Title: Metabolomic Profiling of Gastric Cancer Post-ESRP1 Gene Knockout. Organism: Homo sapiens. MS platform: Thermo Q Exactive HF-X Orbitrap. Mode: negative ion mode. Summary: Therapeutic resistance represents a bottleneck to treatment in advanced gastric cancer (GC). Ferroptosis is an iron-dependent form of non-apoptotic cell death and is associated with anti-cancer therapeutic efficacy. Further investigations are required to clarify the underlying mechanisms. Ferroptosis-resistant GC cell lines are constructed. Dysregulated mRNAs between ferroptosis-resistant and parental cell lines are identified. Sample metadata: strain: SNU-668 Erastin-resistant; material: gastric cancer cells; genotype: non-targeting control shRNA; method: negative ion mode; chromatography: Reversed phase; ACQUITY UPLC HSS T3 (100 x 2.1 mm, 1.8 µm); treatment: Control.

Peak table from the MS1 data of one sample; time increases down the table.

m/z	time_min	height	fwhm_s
177.8360	7.34	1.2e6	2
212.9429	7.34	1.2e6	3
329.8470	7.34	9.0e5	2
301.8296	7.34	8.5e5	4
255.8987	7.34	7.5e5	2
206.9078	7.35	3.7e6	7
151.8732	7.35	3.4e6	5
399.7910	7.35	3.3e6	3
158.8458	7.35	3.2e6	4
302.8280	7.35	3.1e6	6
199.8597	7.35	2.7e6	6
184.8809	7.35	2.1e6	3
304.8252	7.35	1.9e6	6
397.7937	7.35	1.9e6	2
335.8188	7.35	1.5e6	5
140.8860	7.35	1.4e6	6
332.8875	7.35	1.3e6	2
284.8415	7.35	1.1e6	3
151.9467	7.35	8.4e5	3
354.8062	7.35	3.6e6	4
255.8360	7.35	3.2e6	3
297.7780	7.35	2.6e6	4
257.8332	7.35	2.6e6	4
401.7882	7.35	2.2e6	4
138.8896	7.35	2.1e6	5
284.8523	7.35	1.9e6	2
290.8021	7.35	1.8e6	5
356.8035	7.35	1.7e6	5
292.8731	7.35	1.5e6	3
140.9238	7.35	1.4e6	9
437.7094	7.35	1.3e6	4
184.9709	7.35	1.2e6	5
256.8362	7.35	1.2e6	3
352.8089	7.35	1.0e6	4
210.9021	7.35	8.2e5	5
270.7590	7.36	3.2e6	4
282.7704	7.36	3.1e6	5
376.7664	7.36	2.9e6	4
355.7821	7.36	2.6e6	5
284.7676	7.36	2.4e6	6
341.7898	7.36	2.4e6	5
357.7794	7.36	2.3e6	5
230.8140	7.36	2.0e6	3
272.7563	7.36	2.0e6	4
371.7757	7.36	1.9e6	4
184.9740	7.36	1.8e6	5
298.7443	7.36	1.7e6	5
308.7731	7.36	1.7e6	5
166.8324	7.36	1.7e6	4
339.8131	7.36	1.6e6	6
433.7354	7.36	1.5e6	3
453.6993	7.36	1.4e6	4
280.7877	7.36	1.4e6	5
293.7834	7.36	1.3e6	3
169.9337	7.36	1.2e6	4
135.8831	7.36	8.9e5	2
353.7531	7.36	8.4e5	2
80.1414	7.36	7.6e5	4
206.8454	7.37	3.5e6	4
292.7991	7.37	3.3e6	6
400.6825	7.37	2.8e6	4
96.9272	7.37	2.4e6	8
451.7019	7.37	2.1e6	4
295.7804	7.37	1.9e6	4
156.9665	7.37	1.8e6	8
216.8743	7.37	1.8e6	6
266.7643	7.37	1.7e6	3
399.6858	7.37	1.5e6	3
500.6392	7.37	1.4e6	3
136.8799	7.37	1.3e6	4
344.7832	7.37	1.3e6	4
333.7791	7.37	1.3e6	4
377.7671	7.37	1.2e6	2
449.7046	7.37	1.2e6	4
185.9229	7.37	1.0e6	6
420.6459	7.37	9.7e5	3
425.7027	7.37	8.2e5	3
414.6541	7.38	3.6e6	3
344.7571	7.38	3.3e6	3
328.7880	7.38	2.9e6	5
435.7125	7.38	2.6e6	4
130.8605	7.38	2.5e6	4
378.6900	7.38	2.3e6	5
157.8714	7.38	2.2e6	6
412.6568	7.38	2.1e6	4
395.6917	7.38	1.8e6	3
414.7483	7.38	1.8e6	3
416.7458	7.38	1.7e6	4
327.7671	7.38	1.7e6	4
402.7223	7.38	1.6e6	4
218.9339	7.38	1.6e6	14
184.8784	7.38	1.5e6	4
226.8220	7.38	1.4e6	2
332.7824	7.38	1.3e6	4
140.9466	7.38	1.2e6	6
236.7692	7.38	1.1e6	4
306.8226	7.38	1.1e6	4
305.8095	7.38	9.2e5	3
329.7643	7.39	3.6e6	5
114.9193	7.39	3.3e6	16
